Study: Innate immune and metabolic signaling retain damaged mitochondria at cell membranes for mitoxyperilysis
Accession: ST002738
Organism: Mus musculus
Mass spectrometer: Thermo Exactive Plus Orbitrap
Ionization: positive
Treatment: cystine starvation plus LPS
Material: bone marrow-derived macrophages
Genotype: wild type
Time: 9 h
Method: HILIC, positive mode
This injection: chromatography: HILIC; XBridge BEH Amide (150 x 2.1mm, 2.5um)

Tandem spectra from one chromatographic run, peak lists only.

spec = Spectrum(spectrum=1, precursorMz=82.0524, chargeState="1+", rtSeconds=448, peaks=[(54.0341,19),(55.0374,15),(59.0783,7),(67.0291,8),(82.0524,100)])

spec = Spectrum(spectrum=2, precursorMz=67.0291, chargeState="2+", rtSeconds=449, peaks=[(67.0291,100)])

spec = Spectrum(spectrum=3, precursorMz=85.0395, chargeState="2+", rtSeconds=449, peaks=[(58.0654,1),(68.0496,2),(85.0396,100)])

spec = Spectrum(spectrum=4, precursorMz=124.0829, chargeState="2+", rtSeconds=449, peaks=[(82.0525,2),(83.0238,1),(83.0559,4),(83.0603,5),(124.0869,100)])

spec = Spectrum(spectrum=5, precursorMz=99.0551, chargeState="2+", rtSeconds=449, peaks=[(55.0374,2),(56.0497,20),(57.0450,36),(58.0290,34),(58.0654,16),(72.0444,27),(81.0699,7),(82.0480,11),(82.0651,36),(99.0552,100)])

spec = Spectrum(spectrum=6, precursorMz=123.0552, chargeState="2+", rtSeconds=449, peaks=[(82.0525,100),(123.0552,24)])

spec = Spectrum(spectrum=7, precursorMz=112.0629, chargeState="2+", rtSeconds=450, peaks=[(54.0341,3),(55.0181,5),(59.0606,3),(68.0495,6),(70.0526,100),(71.0365,98),(71.0603,20),(85.0759,7),(95.0602,9),(112.0630,30)])

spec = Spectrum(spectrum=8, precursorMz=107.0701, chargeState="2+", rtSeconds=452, peaks=[(66.0339,100),(89.0596,3)])

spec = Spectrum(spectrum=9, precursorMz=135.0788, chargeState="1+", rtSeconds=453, peaks=[(68.0369,11),(93.0447,62),(94.0525,100),(135.0790,71)])

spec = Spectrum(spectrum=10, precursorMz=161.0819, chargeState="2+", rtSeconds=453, peaks=[(68.0496,33),(79.0290,30),(93.0447,54),(95.0603,13),(96.0443,16),(119.0604,14),(120.0556,95),(121.0634,32),(134.0712,16),(161.0821,100)])

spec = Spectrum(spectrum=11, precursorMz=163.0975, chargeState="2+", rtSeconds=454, peaks=[(54.0341,88),(57.0701,18),(81.0447,75),(82.0525,11),(89.0596,12),(122.0474,13),(122.0712,66),(123.0790,10),(136.0869,16),(163.0977,100)])

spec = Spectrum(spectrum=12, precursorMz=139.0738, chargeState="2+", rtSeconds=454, peaks=[(57.0212,22),(57.0450,7),(58.0290,10),(59.0606,6),(81.0447,13),(97.0759,8),(98.0474,100),(98.0712,17),(122.0712,22),(139.0741,15)])

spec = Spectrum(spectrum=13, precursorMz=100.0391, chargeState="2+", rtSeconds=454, peaks=[(57.0450,36),(58.0290,15),(58.0402,34),(58.0528,92),(58.0654,15),(59.0606,43),(72.0682,100),(83.0239,40),(83.0603,39),(100.0393,49)])

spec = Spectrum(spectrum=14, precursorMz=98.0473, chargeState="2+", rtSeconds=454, peaks=[(54.0341,28),(56.0372,19),(56.0498,4),(57.0212,11),(57.0450,40),(71.0604,8),(81.0447,100),(98.0474,43)])

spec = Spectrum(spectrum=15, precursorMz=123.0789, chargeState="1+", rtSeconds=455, peaks=[(82.0525,100),(123.0790,5)])

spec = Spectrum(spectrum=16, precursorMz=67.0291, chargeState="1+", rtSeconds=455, peaks=[(67.0292,100)])

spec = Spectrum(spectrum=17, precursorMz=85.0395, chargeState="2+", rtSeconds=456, peaks=[(67.0543,1),(68.0496,2),(85.0396,100)])

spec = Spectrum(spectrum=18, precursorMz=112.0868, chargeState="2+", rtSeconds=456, peaks=[(55.0181,3),(59.0606,3),(68.0495,3),(70.0288,2),(70.0526,68),(71.0366,63),(71.0604,15),(85.0760,4),(95.0603,6),(112.0868,100)])

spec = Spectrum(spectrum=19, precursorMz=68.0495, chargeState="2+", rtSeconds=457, peaks=[(68.0262,12),(68.0325,52),(68.0496,100)])

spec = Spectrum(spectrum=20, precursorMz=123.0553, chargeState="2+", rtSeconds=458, peaks=[(82.0525,100),(123.0552,11)])

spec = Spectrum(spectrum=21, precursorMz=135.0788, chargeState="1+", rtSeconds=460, peaks=[(68.0369,11),(93.0447,62),(94.0525,100),(107.0855,4),(135.0790,73)])

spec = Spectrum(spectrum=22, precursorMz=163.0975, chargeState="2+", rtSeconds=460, peaks=[(54.0341,100),(57.0701,16),(81.0447,84),(82.0525,10),(89.0596,16),(122.0474,14),(122.0712,68),(123.0790,12),(136.0869,15),(163.0977,91)])

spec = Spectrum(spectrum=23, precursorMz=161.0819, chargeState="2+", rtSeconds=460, peaks=[(68.0495,37),(79.0290,33),(93.0447,54),(95.0603,14),(96.0443,18),(119.0603,14),(120.0555,99),(121.0633,29),(134.0712,18),(161.0820,100)])

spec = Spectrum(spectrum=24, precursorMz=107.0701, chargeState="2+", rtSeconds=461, peaks=[(56.0497,3),(66.0339,100),(89.0596,3)])

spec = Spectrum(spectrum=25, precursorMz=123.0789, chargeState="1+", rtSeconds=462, peaks=[(82.0525,100),(123.0790,5)])

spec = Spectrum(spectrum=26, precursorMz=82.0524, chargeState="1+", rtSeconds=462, peaks=[(54.0341,26),(55.0375,62),(59.0593,11),(67.0292,17),(82.0524,100)])

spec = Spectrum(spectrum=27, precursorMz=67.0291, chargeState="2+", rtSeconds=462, peaks=[(67.0291,100)])

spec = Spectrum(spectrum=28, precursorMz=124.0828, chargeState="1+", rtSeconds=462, peaks=[(82.0525,2),(83.0558,4),(83.0602,4),(124.0868,100)])

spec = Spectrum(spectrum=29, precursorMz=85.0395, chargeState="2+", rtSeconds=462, peaks=[(58.0653,1),(68.0495,2),(85.0396,100)])

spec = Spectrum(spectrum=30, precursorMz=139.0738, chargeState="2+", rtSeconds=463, peaks=[(57.0211,20),(57.0450,8),(58.0290,10),(81.0447,11),(97.0759,8),(98.0474,100),(98.0712,17),(99.0426,7),(122.0711,18),(139.0740,16)])

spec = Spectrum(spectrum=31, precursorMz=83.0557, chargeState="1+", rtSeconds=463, peaks=[(54.0341,4),(55.0545,11),(56.0133,3),(56.0497,100)])

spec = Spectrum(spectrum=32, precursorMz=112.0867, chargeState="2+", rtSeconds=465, peaks=[(55.0181,3),(59.0606,3),(68.0495,3),(70.0288,2),(70.0526,61),(71.0365,59),(71.0603,13),(85.0759,4),(95.0603,6),(112.0868,100)])

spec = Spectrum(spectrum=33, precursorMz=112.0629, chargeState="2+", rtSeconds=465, peaks=[(55.0181,4),(59.0606,5),(68.0495,5),(70.0288,3),(70.0526,100),(71.0366,92),(71.0604,22),(85.0760,7),(95.0603,9),(112.0630,26)])

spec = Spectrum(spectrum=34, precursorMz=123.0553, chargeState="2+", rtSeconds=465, peaks=[(82.0525,100),(123.0552,25)])

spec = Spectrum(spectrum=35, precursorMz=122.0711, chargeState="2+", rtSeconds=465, peaks=[(54.0341,9),(67.0292,3),(68.0495,2),(81.0209,7),(81.0447,18),(82.0482,1),(82.0525,9),(95.0603,14),(105.0447,1),(122.0712,100)])

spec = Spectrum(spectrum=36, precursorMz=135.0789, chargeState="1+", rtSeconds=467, peaks=[(68.0369,10),(93.0447,64),(94.0525,100),(107.0854,4),(135.0790,74)])

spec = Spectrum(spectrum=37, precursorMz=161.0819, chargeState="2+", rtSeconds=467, peaks=[(68.0495,33),(79.0290,31),(93.0447,55),(95.0602,13),(96.0443,15),(119.0603,13),(120.0555,93),(121.0633,30),(134.0712,18),(161.0820,100)])

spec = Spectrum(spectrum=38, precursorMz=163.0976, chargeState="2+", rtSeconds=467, peaks=[(54.0341,71),(57.0701,16),(81.0447,67),(82.0524,8),(89.0595,12),(122.0474,11),(122.0712,60),(123.0790,8),(136.0868,14),(163.0977,100)])

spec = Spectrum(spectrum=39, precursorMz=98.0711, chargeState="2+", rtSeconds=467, peaks=[(54.0341,15),(56.0372,11),(56.0497,2),(57.0212,6),(57.0450,23),(71.0603,5),(81.0446,52),(98.0712,100)])

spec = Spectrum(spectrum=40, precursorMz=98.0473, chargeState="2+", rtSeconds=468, peaks=[(54.0341,26),(56.0372,20),(56.0497,3),(57.0212,13),(57.0450,43),(71.0604,9),(81.0447,100),(98.0474,43)])

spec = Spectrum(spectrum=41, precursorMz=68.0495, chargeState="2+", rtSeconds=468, peaks=[(67.0291,1),(68.0262,11),(68.0325,51),(68.0495,100)])

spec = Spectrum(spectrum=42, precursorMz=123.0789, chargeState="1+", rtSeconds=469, peaks=[(82.0525,100),(123.0789,4)])

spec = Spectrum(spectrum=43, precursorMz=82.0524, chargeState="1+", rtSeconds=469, peaks=[(54.0341,37),(55.0374,62),(67.0292,12),(82.0525,100)])

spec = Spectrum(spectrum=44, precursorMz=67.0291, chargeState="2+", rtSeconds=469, peaks=[(67.0291,100)])

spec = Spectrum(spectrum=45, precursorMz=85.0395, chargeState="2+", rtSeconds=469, peaks=[(57.0449,1),(68.0495,2),(85.0396,100)])

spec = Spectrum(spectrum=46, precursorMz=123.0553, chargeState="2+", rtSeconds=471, peaks=[(82.0525,100),(123.0552,14)])

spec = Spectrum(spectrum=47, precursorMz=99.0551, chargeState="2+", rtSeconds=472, peaks=[(54.0341,2),(56.0498,13),(57.0450,34),(58.0290,30),(58.0654,7),(72.0444,15),(81.0699,6),(82.0480,9),(82.0651,17),(99.0552,100)])

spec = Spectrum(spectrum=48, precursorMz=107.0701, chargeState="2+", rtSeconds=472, peaks=[(66.0339,100),(89.0597,3)])

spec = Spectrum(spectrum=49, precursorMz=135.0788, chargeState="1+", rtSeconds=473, peaks=[(68.0369,10),(93.0447,58),(94.0525,100),(107.0855,3),(135.0790,74)])

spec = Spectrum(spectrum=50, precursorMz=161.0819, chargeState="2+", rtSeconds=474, peaks=[(68.0495,37),(79.0290,32),(93.0447,56),(95.0603,15),(96.0443,19),(119.0603,15),(120.0555,100),(121.0633,30),(134.0712,21),(161.0820,99)])

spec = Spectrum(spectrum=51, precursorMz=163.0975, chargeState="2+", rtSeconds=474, peaks=[(54.0341,92),(57.0701,22),(81.0447,87),(82.0525,14),(89.0596,18),(122.0474,11),(122.0712,72),(123.0790,10),(136.0869,13),(163.0977,100)])

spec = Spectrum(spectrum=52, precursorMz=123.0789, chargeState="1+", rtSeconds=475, peaks=[(82.0525,100),(123.0790,4)])

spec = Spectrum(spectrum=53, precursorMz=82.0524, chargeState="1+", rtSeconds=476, peaks=[(54.0341,11),(55.0374,33),(58.9441,6),(67.0291,12),(82.0525,100)])

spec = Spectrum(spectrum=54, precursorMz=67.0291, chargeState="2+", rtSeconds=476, peaks=[(67.0291,100)])

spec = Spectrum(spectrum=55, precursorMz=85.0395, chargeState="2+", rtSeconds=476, peaks=[(68.0495,2),(85.0395,100)])

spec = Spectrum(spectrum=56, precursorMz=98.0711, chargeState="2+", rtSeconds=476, peaks=[(54.0341,14),(56.0372,12),(56.0498,2),(57.0212,9),(57.0450,22),(71.0604,5),(81.0447,54),(98.0712,100)])

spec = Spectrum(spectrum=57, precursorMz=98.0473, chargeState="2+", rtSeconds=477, peaks=[(54.0341,27),(56.0372,22),(56.0497,3),(57.0212,13),(57.0450,40),(71.0603,7),(81.0447,100),(98.0474,42)])

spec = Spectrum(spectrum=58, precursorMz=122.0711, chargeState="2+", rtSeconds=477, peaks=[(54.0341,9),(58.0289,1),(67.0291,2),(68.0495,2),(81.0209,5),(81.0446,16),(82.0525,10),(95.0603,14),(105.0446,1),(122.0711,100)])

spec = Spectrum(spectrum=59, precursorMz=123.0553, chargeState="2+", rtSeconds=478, peaks=[(82.0525,100),(123.0552,22)])

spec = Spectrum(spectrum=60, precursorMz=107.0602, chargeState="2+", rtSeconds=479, peaks=[(66.0339,100),(89.0596,4),(107.0603,18)])

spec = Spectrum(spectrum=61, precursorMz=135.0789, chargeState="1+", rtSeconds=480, peaks=[(68.0369,10),(93.0447,65),(94.0525,100),(107.0855,4),(135.0790,75)])

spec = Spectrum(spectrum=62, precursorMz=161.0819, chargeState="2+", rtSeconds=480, peaks=[(68.0495,33),(79.0290,26),(93.0446,52),(95.0602,14),(96.0443,14),(119.0603,13),(120.0555,92),(121.0633,30),(134.0711,20),(161.0820,100)])

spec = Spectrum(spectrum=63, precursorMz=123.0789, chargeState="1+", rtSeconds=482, peaks=[(80.0494,6),(82.0525,100),(123.0790,5)])

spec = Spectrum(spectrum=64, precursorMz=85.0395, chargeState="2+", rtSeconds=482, peaks=[(57.0449,1),(68.0495,2),(85.0396,100)])

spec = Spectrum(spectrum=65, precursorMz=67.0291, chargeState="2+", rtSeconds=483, peaks=[(67.0291,100)])

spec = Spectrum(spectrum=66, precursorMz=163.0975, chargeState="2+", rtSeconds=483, peaks=[(54.0341,83),(57.0701,18),(81.0447,65),(82.0525,8),(89.0596,19),(110.0712,8),(122.0712,59),(123.0791,9),(136.0869,12),(163.0977,100)])

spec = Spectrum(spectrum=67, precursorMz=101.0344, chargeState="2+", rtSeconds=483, peaks=[(56.0498,5),(57.0701,7),(58.0290,5),(59.0606,100),(60.0446,10),(84.0681,4),(101.0345,14)])

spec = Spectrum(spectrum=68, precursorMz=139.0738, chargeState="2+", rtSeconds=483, peaks=[(57.0212,21),(58.0290,10),(59.0606,7),(68.9972,7),(81.0447,9),(98.0474,100),(98.0711,17),(99.0426,7),(122.0712,15),(139.0741,15)])

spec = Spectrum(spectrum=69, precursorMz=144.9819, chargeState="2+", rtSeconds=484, peaks=[(62.9292,17),(103.9554,4),(121.9660,100)])

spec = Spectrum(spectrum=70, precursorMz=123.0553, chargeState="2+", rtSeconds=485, peaks=[(80.0494,9),(82.0525,83),(96.0443,3),(123.0552,100)])

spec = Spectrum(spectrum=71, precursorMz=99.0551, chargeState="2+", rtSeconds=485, peaks=[(55.0374,3),(56.0497,19),(57.0450,39),(58.0290,30),(58.0654,11),(72.0443,19),(81.0698,4),(82.0480,8),(82.0650,23),(99.0552,100)])

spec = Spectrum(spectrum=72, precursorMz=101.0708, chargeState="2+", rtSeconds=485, peaks=[(56.0497,4),(57.0701,6),(58.0290,3),(59.0606,100),(60.0446,9),(101.0709,13)])

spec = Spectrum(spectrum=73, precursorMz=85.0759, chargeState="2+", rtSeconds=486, peaks=[(57.0450,8),(58.0654,15),(68.0495,46),(85.0759,100)])

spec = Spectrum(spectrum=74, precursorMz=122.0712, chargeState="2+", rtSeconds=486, peaks=[(54.0341,8),(58.0290,1),(62.9292,1),(68.0495,2),(81.0208,1),(81.0447,16),(82.0525,10),(95.0603,9),(105.0446,1),(122.0711,100)])

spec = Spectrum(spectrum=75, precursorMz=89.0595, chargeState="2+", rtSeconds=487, peaks=[(56.5573,3),(56.8714,3),(64.7174,2),(71.0684,13),(72.0444,25),(87.0040,7),(89.0596,100),(90.9477,5),(91.0590,3),(108.9710,3)])

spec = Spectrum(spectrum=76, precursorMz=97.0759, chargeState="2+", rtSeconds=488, peaks=[(54.0341,1),(56.0133,2),(56.0372,3),(56.0497,25),(57.0575,3),(68.0495,2),(70.0651,7),(80.0494,8),(82.0525,4),(97.0759,100)])

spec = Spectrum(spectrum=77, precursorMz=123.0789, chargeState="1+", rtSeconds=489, peaks=[(80.0494,11),(82.0525,100),(123.0788,4)])

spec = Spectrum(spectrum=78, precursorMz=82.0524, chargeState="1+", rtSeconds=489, peaks=[(54.0342,57),(55.0375,72),(55.9814,5),(67.0291,11),(82.0525,100)])

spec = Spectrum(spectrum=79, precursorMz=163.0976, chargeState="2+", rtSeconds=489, peaks=[(54.0341,93),(57.0701,15),(81.0447,75),(82.0524,10),(89.0596,14),(110.0713,7),(122.0712,57),(123.0790,12),(136.0869,13),(163.0977,100)])

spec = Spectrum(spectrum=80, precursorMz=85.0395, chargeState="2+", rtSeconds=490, peaks=[(56.0497,1),(57.0449,1),(58.0653,1),(68.0495,5),(85.0396,100)])

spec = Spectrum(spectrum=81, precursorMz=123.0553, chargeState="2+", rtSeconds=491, peaks=[(80.0494,10),(82.0525,100),(123.0552,88)])

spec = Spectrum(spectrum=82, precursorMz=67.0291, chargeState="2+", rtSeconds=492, peaks=[(67.0291,100),(67.0542,1)])

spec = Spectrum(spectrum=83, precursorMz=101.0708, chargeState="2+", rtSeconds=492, peaks=[(56.0497,3),(57.0701,9),(58.0290,4),(59.0606,100),(60.0446,10),(101.0709,12)])

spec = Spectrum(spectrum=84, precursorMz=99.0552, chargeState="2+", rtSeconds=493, peaks=[(56.0497,16),(57.0450,36),(58.0290,29),(58.0653,11),(71.0603,3),(72.0443,16),(81.0698,4),(82.0480,9),(82.0650,20),(99.0552,100)])

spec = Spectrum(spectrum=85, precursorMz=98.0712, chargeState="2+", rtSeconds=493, peaks=[(54.0341,13),(56.0372,7),(56.0497,3),(57.0212,3),(57.0450,20),(71.0604,5),(81.0446,51),(98.0712,100)])

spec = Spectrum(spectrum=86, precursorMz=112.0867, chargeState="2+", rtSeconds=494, peaks=[(54.0341,2),(59.0606,3),(68.0495,5),(70.0525,26),(70.0651,9),(71.0365,24),(71.0603,12),(85.0759,4),(95.0603,6),(112.0868,100)])

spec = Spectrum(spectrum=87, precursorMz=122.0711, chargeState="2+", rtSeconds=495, peaks=[(54.0341,9),(58.0290,1),(68.0495,2),(81.0208,2),(81.0447,17),(82.0525,10),(95.0603,9),(105.0445,1),(122.0712,100)])

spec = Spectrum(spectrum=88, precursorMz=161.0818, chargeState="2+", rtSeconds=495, peaks=[(68.0495,27),(79.0290,27),(93.0447,43),(95.0603,11),(96.0443,11),(119.0604,10),(120.0555,78),(121.0634,32),(134.0712,19),(161.0820,100)])

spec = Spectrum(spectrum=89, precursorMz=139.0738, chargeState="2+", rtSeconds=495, peaks=[(57.0212,19),(58.0290,10),(81.0447,7),(97.0760,7),(98.0474,100),(98.0712,16),(99.0426,8),(112.0505,7),(122.0711,14),(139.0742,15)])

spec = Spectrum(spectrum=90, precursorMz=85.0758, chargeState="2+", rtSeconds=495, peaks=[(58.0654,11),(68.0495,37),(85.0759,100)])

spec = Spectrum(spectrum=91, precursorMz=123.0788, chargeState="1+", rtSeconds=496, peaks=[(80.0494,11),(82.0524,100),(123.0788,4)])

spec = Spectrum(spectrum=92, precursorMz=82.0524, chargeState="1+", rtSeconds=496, peaks=[(54.0341,27),(55.0310,10),(55.0374,64),(67.0291,13),(82.0524,100)])

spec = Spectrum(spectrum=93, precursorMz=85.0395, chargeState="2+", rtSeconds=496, peaks=[(57.0449,1),(58.0653,1),(68.0495,3),(85.0395,100)])

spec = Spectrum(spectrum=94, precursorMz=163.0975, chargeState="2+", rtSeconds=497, peaks=[(54.0341,100),(55.0545,8),(57.0701,21),(81.0447,75),(82.0525,9),(89.0596,19),(110.0711,10),(122.0711,64),(136.0870,13),(163.0977,85)])

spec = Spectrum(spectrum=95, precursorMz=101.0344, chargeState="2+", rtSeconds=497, peaks=[(56.0497,3),(57.0701,6),(58.0290,3),(59.0606,100),(60.0446,10),(101.0345,9)])

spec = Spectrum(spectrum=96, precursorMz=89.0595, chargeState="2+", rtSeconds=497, peaks=[(68.4255,3),(69.5084,4),(71.0684,6),(72.0444,45),(76.4601,3),(76.9150,3),(81.4287,4),(87.0039,6),(89.0596,100),(107.8383,4)])

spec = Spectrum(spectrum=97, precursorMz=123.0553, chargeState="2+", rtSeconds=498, peaks=[(80.0494,9),(82.0525,44),(96.0443,2),(123.0552,100)])

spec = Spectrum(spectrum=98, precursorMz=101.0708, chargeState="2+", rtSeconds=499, peaks=[(57.0701,5),(59.0606,100),(60.0446,8),(101.0709,10)])

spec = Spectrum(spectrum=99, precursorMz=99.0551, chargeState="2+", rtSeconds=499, peaks=[(56.0497,12),(57.0450,34),(58.0290,26),(58.0654,8),(71.0603,4),(72.0444,19),(81.0699,4),(82.0480,7),(82.0650,18),(99.0552,100)])

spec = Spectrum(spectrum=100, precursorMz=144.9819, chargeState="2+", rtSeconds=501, peaks=[(62.9292,16),(103.9554,4),(121.9660,100)])
